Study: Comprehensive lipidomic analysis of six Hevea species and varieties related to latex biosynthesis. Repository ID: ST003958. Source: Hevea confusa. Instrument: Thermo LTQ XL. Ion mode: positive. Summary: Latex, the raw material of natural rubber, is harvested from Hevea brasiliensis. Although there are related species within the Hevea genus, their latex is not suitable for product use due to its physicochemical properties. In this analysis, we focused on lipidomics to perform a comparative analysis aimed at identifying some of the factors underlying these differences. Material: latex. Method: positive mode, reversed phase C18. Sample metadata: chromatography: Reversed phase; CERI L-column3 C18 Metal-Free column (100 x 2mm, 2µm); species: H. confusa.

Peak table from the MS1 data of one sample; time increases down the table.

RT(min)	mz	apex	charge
10.07	331.2	3.9e3	-
10.08	1040.5	2.7e3	-
10.10	219.2	3.6e3	-
10.10	759.2	2.1e3	-
10.10	203.3	2.1e3	-
10.12	1015.4	3.4e3	-
10.14	993.4	4.7e3	-
10.14	497.2	4.1e3	-
10.14	397.2	3.6e3	-
10.14	1297.6	3.1e3	-
10.22	225.0	2.3e3	-
10.27	1296.6	4.2e3	-
10.34	359.0	4.4e3	-
10.41	299.1	6.2e3	-
10.44	519.2	3.2e3	-
10.47	519.2	2.5e3	-
10.49	223.1	4.9e3	-
10.53	215.0	1.5e3	-
10.54	579.2	2.5e3	-
10.54	265.3	2.2e3	-
10.56	359.0	5.0e3	-
10.56	1181.1	1.7e3	-
10.59	339.3	8.9e3	-
10.59	281.1	2.5e3	-
10.59	331.2	2.4e3	-
10.66	249.1	2.2e3	-
10.73	621.2	2.6e3	-
10.75	341.1	5.9e3	-
10.75	225.0	2.9e3	-
10.77	762.3	3.0e3	-
10.81	497.2	4.1e3	-
10.82	621.2	2.4e3	-
10.84	1286.6	4.9e3	1
10.84	596.2	2.9e3	-
10.85	1012.5	2.4e3	-
10.88	401.1	3.0e3	-
10.88	504.1	2.8e3	-
10.88	762.3	2.5e3	-
10.89	281.1	3.6e3	-
10.97	256.3	5.9e3	-
11.00	574.5	3.3e3	-
11.02	359.0	5.6e3	-
11.02	531.3	2.9e3	-
11.06	341.1	6.0e3	-
11.09	519.2	2.6e3	-
11.10	331.2	2.7e3	-
11.13	371.1	5.6e3	-
11.14	1038.5	2.3e3	-
11.15	359.0	4.2e3	-
11.17	225.0	2.4e3	-
11.21	595.2	5.4e3	-
11.21	221.1	5.0e3	-
11.21	219.2	2.8e3	-
11.22	639.2	3.8e3	-
11.22	531.3	2.9e3	-
11.22	339.3	2.8e3	-
11.24	341.1	7.6e3	-
11.24	371.1	4.1e3	-
11.24	225.1	3.1e3	-
11.25	231.2	2.1e3	-
11.26	281.1	3.5e3	-
11.32	219.2	3.5e3	-
11.36	304.3	2.9e3	-
11.39	223.1	6.9e3	-
11.39	745.3	3.3e3	-
11.39	519.2	2.8e3	-
11.40	1506.7	7.1e3	1
11.40	341.1	5.8e3	-
11.40	209.1	3.5e3	-
11.40	504.1	2.0e3	-
11.43	519.2	2.9e3	-
11.47	265.2	3.6e3	-
11.52	523.3	7.2e3	-
11.57	297.1	2.6e3	-
11.60	249.1	2.8e3	-
11.65	639.2	3.4e3	-
11.71	359.0	5.3e3	-
11.71	203.2	1.7e3	-
11.75	281.1	3.8e3	-
11.75	331.2	3.5e3	-
11.78	1146.6	2.4e3	-
11.83	341.1	6.3e3	-
11.83	311.3	5.1e3	-
11.83	328.3	4.9e3	-
11.83	349.2	2.8e3	-
11.88	497.2	5.0e3	-
11.88	203.1	2.4e3	-
11.97	687.2	3.2e3	-
11.98	341.1	6.8e3	-
11.98	310.3	2.9e3	-
11.98	762.3	2.4e3	-
12.00	219.2	3.1e3	-
12.02	596.2	2.6e3	-
12.03	445.1	2.8e3	-
12.03	203.2	2.6e3	-
12.09	281.1	4.4e3	-
12.10	554.6	3.5e3	-
12.12	219.2	3.6e3	-
12.12	225.0	3.2e3	-
12.12	519.2	2.7e3	-
